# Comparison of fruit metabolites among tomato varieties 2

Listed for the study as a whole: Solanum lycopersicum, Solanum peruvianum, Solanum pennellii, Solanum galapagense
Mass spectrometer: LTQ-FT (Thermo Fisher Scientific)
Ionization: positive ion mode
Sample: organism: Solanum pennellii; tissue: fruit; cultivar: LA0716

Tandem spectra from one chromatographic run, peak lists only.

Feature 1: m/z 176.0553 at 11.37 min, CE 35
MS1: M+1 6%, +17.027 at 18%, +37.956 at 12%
mass_to_charge: [157.989, 130.056]
intensity: [100, 16]

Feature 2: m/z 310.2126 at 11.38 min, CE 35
mass_to_charge: [293.182, 239.142, 222.233, 282.087, 246.032, 268.065, 244.007, 204.057]
intensity: [100, 44, 24, 6, 3, 2, 1, 1]

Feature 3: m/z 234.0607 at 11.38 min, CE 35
mass_to_charge: [163.066, 216.079, 193.021, 190.060, 217.228, 191.934, 198.029, 188.225, 203.891, 219.039, 206.068, 211.129, 172.124, 94.101, 168.056, 205.055, 176.211, 134.157, 147.156, 202.056, 117.021, 175.152]
intensity: [100, 87, 33, 21, 14, 14, 8, 8, 8, 6, 6, 5, 5, 5, 4, 4, 4, 4, 3, 3, 3, 2]

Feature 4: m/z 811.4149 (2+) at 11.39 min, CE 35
mass_to_charge: [736.750, 680.457, 788.485, 737.413, 1165.513, 666.193, 722.808, 679.841, 1164.524, 1066.561, 1222.518, 794.071, 1065.378, 728.558, 681.375, 793.208, 723.523, 1166.546, 727.777, 738.030, 666.895, 995.398]
intensity: [100, 54, 27, 24, 18, 15, 11, 10, 10, 7, 7, 7, 6, 5, 5, 5, 5, 4, 4, 4, 4, 3]

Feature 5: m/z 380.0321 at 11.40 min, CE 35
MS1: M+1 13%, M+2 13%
mass_to_charge: [311.913]
intensity: [100]

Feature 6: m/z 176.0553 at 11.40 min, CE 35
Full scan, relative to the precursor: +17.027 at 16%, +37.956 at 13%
mass_to_charge: [157.998, 130.059]
intensity: [100, 16]

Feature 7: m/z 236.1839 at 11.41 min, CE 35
mass_to_charge: [86.115, 87.088, 166.058, 208.223, 180.156]
intensity: [100, 55, 7, 1, 1]

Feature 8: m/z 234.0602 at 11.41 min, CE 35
mass_to_charge: [216.153, 163.067, 193.009, 198.148, 190.032, 191.879, 225.212, 206.233, 188.109, 210.922, 189.116, 204.007, 176.791, 172.021, 162.130, 146.115, 148.097, 164.215, 202.237, 197.065, 131.170, 134.135]
intensity: [100, 59, 44, 28, 28, 21, 17, 14, 11, 11, 11, 9, 7, 6, 5, 4, 4, 4, 3, 3, 3, 3]

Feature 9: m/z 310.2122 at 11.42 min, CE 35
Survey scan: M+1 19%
mass_to_charge: [293.175, 239.140, 222.183, 282.062, 246.155]
intensity: [100, 41, 23, 2, 1]

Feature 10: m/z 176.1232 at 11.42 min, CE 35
mass_to_charge: [157.967, 130.057]
intensity: [100, 15]

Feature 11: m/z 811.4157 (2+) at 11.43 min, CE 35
mass_to_charge: [736.934, 680.411, 1165.550, 788.305, 723.010, 666.540, 793.527, 1164.544, 1066.509, 1166.547, 728.492, 1222.494, 789.027, 1065.474, 802.238, 1221.664, 995.424, 737.949, 727.866, 794.475, 994.363, 665.836]
intensity: [100, 49, 17, 15, 14, 10, 8, 7, 7, 6, 5, 5, 5, 4, 4, 4, 3, 3, 2, 2, 2, 2]

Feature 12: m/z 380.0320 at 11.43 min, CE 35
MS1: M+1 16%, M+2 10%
mass_to_charge: [311.939]
intensity: [100]

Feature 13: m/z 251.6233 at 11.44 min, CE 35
mass_to_charge: [234.146, 243.289, 235.145, 233.067, 130.162, 205.071, 207.142, 222.968, 162.889, 175.079, 117.158, 155.881, 239.266, 237.273, 216.067, 138.141, 93.062, 157.007, 155.143, 136.125, 135.070, 215.270]
intensity: [100, 75, 32, 11, 8, 7, 6, 4, 4, 4, 4, 4, 3, 3, 3, 3, 3, 2, 2, 2, 2, 2]

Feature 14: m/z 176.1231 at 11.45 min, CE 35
mass_to_charge: [158.013, 130.104]
intensity: [100, 14]

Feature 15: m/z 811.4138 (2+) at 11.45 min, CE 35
mass_to_charge: [736.786, 680.234, 737.475, 788.475, 1165.517, 680.989, 722.855, 666.212, 1066.513, 1164.390, 1222.566, 793.956, 1166.512, 723.543, 793.237, 1065.472, 727.899, 801.816, 666.963, 995.404, 1223.543, 1221.582]
intensity: [100, 55, 28, 23, 20, 17, 15, 12, 8, 8, 7, 7, 7, 6, 5, 4, 4, 4, 4, 4, 4, 3]

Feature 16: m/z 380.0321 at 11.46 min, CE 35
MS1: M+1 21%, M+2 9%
mass_to_charge: [311.960]
intensity: [100]

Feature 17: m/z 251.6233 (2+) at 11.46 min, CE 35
mass_to_charge: [242.810, 234.131, 235.132, 233.041, 89.099, 205.029, 130.046, 211.077, 207.105, 86.255, 163.113, 195.091, 243.732, 117.100, 310.122, 209.092, 223.110, 174.303, 210.219, 182.010, 186.996, 93.114]
intensity: [100, 65, 16, 15, 7, 6, 5, 5, 4, 4, 4, 4, 4, 4, 3, 3, 2, 2, 2, 2, 2, 2]

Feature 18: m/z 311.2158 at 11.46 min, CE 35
mass_to_charge: [294.150, 240.157, 223.227, 239.204, 222.188]
intensity: [100, 34, 16, 12, 6]

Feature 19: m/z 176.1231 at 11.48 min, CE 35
mass_to_charge: [157.970, 130.074]
intensity: [100, 15]

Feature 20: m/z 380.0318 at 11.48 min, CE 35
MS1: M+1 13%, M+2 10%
mass_to_charge: [311.970]
intensity: [100]

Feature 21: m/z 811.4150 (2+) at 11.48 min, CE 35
mass_to_charge: [736.758, 680.261, 737.495, 788.509, 1165.496, 722.981, 680.875, 666.138, 1066.504, 794.023, 1164.382, 1222.567, 728.028, 1166.470, 793.238, 666.944, 681.564, 995.411, 1065.450, 308.114, 1221.523, 802.094]
intensity: [100, 52, 29, 26, 21, 20, 14, 10, 9, 9, 8, 8, 5, 5, 5, 5, 5, 4, 4, 3, 3, 3]

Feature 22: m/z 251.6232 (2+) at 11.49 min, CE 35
mass_to_charge: [242.731, 234.121, 243.752, 233.061, 235.028, 310.172, 207.248, 86.077, 192.968, 205.015, 175.112, 221.678, 117.181, 209.171, 236.168, 191.117, 227.412, 223.316, 195.023, 177.051, 209.842, 412.254]
intensity: [100, 29, 12, 8, 7, 5, 5, 4, 4, 4, 3, 3, 3, 3, 3, 3, 2, 2, 2, 2, 2, 2]

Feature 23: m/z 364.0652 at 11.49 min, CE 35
mass_to_charge: [152.066, 135.038, 217.116]
intensity: [100, 3, 2]

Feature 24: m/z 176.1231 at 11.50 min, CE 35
mass_to_charge: [157.985, 130.151]
intensity: [100, 15]

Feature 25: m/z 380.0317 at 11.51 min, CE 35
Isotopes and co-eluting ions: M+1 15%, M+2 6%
mass_to_charge: [311.928]
intensity: [100]

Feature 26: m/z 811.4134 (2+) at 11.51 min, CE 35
mass_to_charge: [736.980, 680.581, 788.516, 1165.477, 679.954, 722.945, 736.345, 666.438, 1222.578, 1066.572, 728.299, 1164.453, 794.039, 1166.451, 793.397, 1065.445, 665.833, 737.984, 1221.456, 681.436, 995.418, 994.382]
intensity: [100, 38, 23, 18, 17, 15, 15, 13, 9, 8, 7, 6, 6, 6, 5, 5, 4, 4, 4, 4, 4, 3]

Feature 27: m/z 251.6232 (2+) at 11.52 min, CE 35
mass_to_charge: [242.745, 234.184, 233.186, 205.009, 235.197, 86.192, 310.311, 130.166, 243.761, 195.039, 117.124, 223.173, 192.608, 232.489, 210.046, 205.874, 175.100, 89.195, 193.244, 245.517, 182.203, 209.215]
intensity: [100, 29, 11, 10, 7, 6, 5, 4, 3, 3, 3, 3, 3, 3, 2, 2, 2, 2, 2, 2, 2, 2]

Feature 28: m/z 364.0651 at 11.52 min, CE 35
mass_to_charge: [152.049, 217.112, 135.107, 346.109, 320.044]
intensity: [100, 9, 5, 3, 2]

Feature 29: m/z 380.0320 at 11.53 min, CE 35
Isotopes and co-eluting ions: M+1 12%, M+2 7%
mass_to_charge: [311.953]
intensity: [100]

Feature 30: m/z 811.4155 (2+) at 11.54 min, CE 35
mass_to_charge: [736.943, 680.241, 788.343, 1165.532, 680.984, 722.749, 666.192, 1222.557, 794.032, 1066.471, 1164.639, 788.956, 728.279, 1166.545, 793.318, 667.002, 723.480, 738.012, 802.146, 1223.659, 308.201, 1065.367]
intensity: [100, 37, 16, 14, 14, 11, 9, 8, 7, 7, 7, 7, 5, 4, 4, 4, 3, 3, 3, 3, 2, 2]

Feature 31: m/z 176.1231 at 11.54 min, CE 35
mass_to_charge: [158.020, 130.067]
intensity: [100, 14]

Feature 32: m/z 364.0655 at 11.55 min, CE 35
mass_to_charge: [152.157, 217.164, 346.100, 156.107, 354.719, 320.154, 232.192, 135.122, 289.158, 213.954, 291.780, 226.038, 281.727, 328.299]
intensity: [100, 14, 6, 5, 4, 3, 3, 2, 2, 1, 1, 1, 1, 1]

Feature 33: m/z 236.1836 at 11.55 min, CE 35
mass_to_charge: [166.094, 208.110, 218.181, 180.216, 219.076, 221.090, 151.194, 179.029, 145.193, 109.860, 191.105, 201.058, 192.232, 201.835, 178.092, 195.128, 122.147, 228.194]
intensity: [100, 26, 20, 15, 9, 7, 5, 5, 5, 5, 4, 4, 3, 2, 2, 1, 1, 1]

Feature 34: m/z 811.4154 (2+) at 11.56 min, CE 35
mass_to_charge: [736.825, 680.236, 737.561, 722.960, 680.974, 788.340, 1165.519, 666.343, 793.604, 1222.565, 788.970, 1164.594, 1066.443, 1166.530, 727.711, 1065.419, 728.412, 1223.586, 801.954, 794.376, 994.619, 995.401]
intensity: [100, 43, 23, 20, 18, 16, 16, 15, 12, 9, 8, 7, 6, 5, 5, 5, 5, 4, 3, 3, 3, 3]

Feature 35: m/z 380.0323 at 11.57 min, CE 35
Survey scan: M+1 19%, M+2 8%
mass_to_charge: [311.959]
intensity: [100]

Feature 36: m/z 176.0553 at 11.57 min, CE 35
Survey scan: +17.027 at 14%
mass_to_charge: [158.016, 130.085]
intensity: [100, 16]

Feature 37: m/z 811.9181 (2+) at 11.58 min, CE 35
mass_to_charge: [737.540, 736.802, 680.797, 788.959, 680.148, 723.243, 681.484, 1166.650, 1165.688, 666.907, 794.224, 1223.575, 1164.706, 1067.558, 666.090, 1066.502, 728.180, 723.980, 728.953, 1222.556, 1221.487, 995.392]
intensity: [100, 44, 38, 27, 21, 17, 14, 12, 11, 11, 10, 9, 7, 6, 6, 5, 5, 5, 3, 3, 3, 3]

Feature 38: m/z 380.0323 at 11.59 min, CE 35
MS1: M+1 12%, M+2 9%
mass_to_charge: [311.965]
intensity: [100]

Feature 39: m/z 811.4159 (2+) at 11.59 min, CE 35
mass_to_charge: [736.914, 680.222, 788.552, 1165.542, 722.877, 666.210, 680.960, 793.697, 1164.681, 1066.399, 737.825, 802.106, 667.005, 1166.470, 1222.580, 728.602, 1221.910, 727.849, 1223.477, 308.155, 1065.385, 1067.479]
intensity: [100, 38, 20, 14, 13, 11, 10, 10, 9, 7, 6, 5, 5, 4, 4, 4, 3, 3, 3, 3, 2, 2]

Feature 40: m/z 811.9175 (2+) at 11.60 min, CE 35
mass_to_charge: [737.492, 736.738, 680.767, 788.964, 680.121, 1166.551, 723.129, 681.526, 793.996, 1165.554, 666.912, 728.563, 1223.659, 1066.686, 802.574, 723.926, 1067.455, 1164.504, 1222.517, 666.059, 1221.617, 738.438]
intensity: [100, 38, 35, 21, 20, 17, 17, 12, 10, 10, 10, 9, 7, 5, 5, 4, 4, 4, 4, 3, 3, 3]

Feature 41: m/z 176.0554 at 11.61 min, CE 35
mass_to_charge: [158.003, 130.087]
intensity: [100, 16]

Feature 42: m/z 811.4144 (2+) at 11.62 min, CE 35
mass_to_charge: [737.038, 680.398, 788.502, 1165.527, 666.451, 723.046, 736.310, 1222.439, 794.079, 1164.683, 728.107, 1066.460, 1166.434, 681.410, 802.123, 1065.380, 793.335, 665.693, 1223.622, 1221.418, 722.351, 995.479]
intensity: [100, 54, 21, 13, 12, 11, 11, 8, 8, 8, 7, 6, 5, 4, 4, 3, 3, 3, 2, 2, 2, 2]

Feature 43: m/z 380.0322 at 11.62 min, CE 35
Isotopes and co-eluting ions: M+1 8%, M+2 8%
mass_to_charge: [311.904]
intensity: [100]

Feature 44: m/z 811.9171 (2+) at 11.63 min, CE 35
mass_to_charge: [737.486, 680.587, 736.748, 788.976, 1166.545, 666.946, 723.499, 794.105, 1165.553, 681.448, 666.138, 1223.500, 722.800, 728.104, 802.675, 1067.446, 1164.512, 1222.507, 1066.467, 1065.531, 729.017, 996.567]
intensity: [100, 56, 36, 26, 16, 14, 12, 12, 11, 10, 8, 7, 5, 5, 5, 5, 5, 5, 4, 4, 4, 3]

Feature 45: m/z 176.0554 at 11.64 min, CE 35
mass_to_charge: [158.073, 130.144]
intensity: [100, 20]

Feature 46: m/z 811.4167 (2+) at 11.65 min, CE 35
mass_to_charge: [736.777, 680.357, 737.531, 1165.534, 788.279, 793.552, 666.588, 722.732, 789.124, 1164.564, 1222.497, 728.024, 1066.456, 995.401, 1166.557, 665.957, 681.374, 1065.432, 802.117, 723.390, 1221.562, 794.564]
intensity: [100, 60, 34, 18, 18, 10, 10, 9, 7, 7, 7, 6, 5, 5, 5, 5, 4, 3, 3, 3, 3, 3]

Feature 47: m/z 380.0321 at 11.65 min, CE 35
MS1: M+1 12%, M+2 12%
mass_to_charge: [311.989]
intensity: [100]

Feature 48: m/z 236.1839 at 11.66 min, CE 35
mass_to_charge: [86.083, 87.077, 218.058, 166.199, 190.086, 180.215]
intensity: [100, 57, 7, 6, 3, 1]

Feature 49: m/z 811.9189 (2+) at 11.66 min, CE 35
mass_to_charge: [737.335, 680.922, 736.688, 788.912, 737.970, 680.205, 723.405, 1166.515, 794.252, 1165.540, 666.937, 666.128, 1066.485, 1223.618, 1067.503, 1222.608, 728.595, 681.952, 1167.480, 1164.493, 1065.489, 802.962]
intensity: [100, 54, 33, 31, 29, 28, 24, 20, 19, 16, 13, 9, 8, 7, 7, 6, 6, 5, 5, 5, 5, 5]

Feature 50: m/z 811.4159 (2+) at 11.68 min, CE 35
mass_to_charge: [736.969, 680.463, 1165.518, 788.328, 666.265, 722.790, 1066.536, 793.633, 789.076, 679.803, 1222.444, 1164.510, 723.609, 1166.423, 681.436, 667.022, 1065.345, 802.213, 794.474, 995.397, 728.590, 727.853]
intensity: [100, 41, 15, 11, 10, 10, 8, 8, 7, 7, 6, 6, 6, 5, 4, 3, 3, 3, 3, 3, 2, 2]

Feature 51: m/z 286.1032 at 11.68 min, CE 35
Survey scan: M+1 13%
mass_to_charge: [124.042, 152.137, 268.069, 277.877, 154.179, 277.098, 270.233, 242.121, 240.109, 224.027, 280.714, 250.075]
intensity: [100, 11, 5, 3, 3, 3, 2, 2, 2, 2, 1, 1]

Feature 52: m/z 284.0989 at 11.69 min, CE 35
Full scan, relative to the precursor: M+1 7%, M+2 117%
mass_to_charge: [152.062]
intensity: [100]

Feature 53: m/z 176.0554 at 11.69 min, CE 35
mass_to_charge: [157.985, 130.088]
intensity: [100, 22]

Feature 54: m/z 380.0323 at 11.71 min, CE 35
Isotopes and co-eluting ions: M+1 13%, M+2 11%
mass_to_charge: [311.902]
intensity: [100]

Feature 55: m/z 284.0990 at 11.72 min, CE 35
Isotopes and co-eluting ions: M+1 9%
mass_to_charge: [152.076]
intensity: [100]

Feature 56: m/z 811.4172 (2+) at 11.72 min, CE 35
mass_to_charge: [736.767, 680.231, 737.571, 681.000, 788.501, 1165.526, 723.021, 666.136, 793.566, 1222.554, 1164.463, 1166.653, 728.114, 1066.505, 995.434, 1065.456, 666.818, 801.954, 1067.409, 1223.478, 1221.364, 714.208]
intensity: [100, 51, 32, 21, 19, 19, 14, 12, 10, 8, 7, 6, 6, 6, 4, 4, 3, 3, 3, 3, 3, 3]

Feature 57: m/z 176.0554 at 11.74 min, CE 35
mass_to_charge: [157.998, 130.071]
intensity: [100, 23]

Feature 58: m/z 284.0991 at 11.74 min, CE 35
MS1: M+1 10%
mass_to_charge: [152.045]
intensity: [100]

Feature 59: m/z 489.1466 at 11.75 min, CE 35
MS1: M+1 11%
mass_to_charge: [471.114, 245.147, 384.386, 326.382, 452.889, 472.169, 314.153, 244.160, 460.003, 258.270, 377.403, 398.887, 343.287, 338.239, 226.232, 444.164, 373.067, 455.283, 474.151, 342.388, 445.350, 300.955]
intensity: [100, 63, 34, 31, 28, 27, 26, 25, 22, 18, 16, 14, 13, 13, 12, 12, 12, 12, 11, 11, 11, 11]

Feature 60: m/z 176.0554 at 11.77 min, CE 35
mass_to_charge: [158.068, 130.077]
intensity: [100, 26]

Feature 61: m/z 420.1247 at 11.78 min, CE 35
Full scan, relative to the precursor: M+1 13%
mass_to_charge: [402.244, 374.198, 410.962, 382.149, 383.007, 358.166, 289.307, 352.178, 288.116, 245.099, 129.963, 321.105, 375.882, 255.228, 402.933, 375.198, 389.997, 240.791, 397.014, 359.914, 233.205, 396.374]
intensity: [100, 68, 54, 49, 41, 39, 38, 36, 35, 32, 25, 24, 23, 23, 22, 21, 21, 19, 19, 19, 17, 17]

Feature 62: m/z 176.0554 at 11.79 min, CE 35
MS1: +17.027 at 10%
mass_to_charge: [158.047, 130.160]
intensity: [100, 27]

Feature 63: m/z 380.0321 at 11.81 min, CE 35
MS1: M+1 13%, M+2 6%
mass_to_charge: [311.966]
intensity: [100]
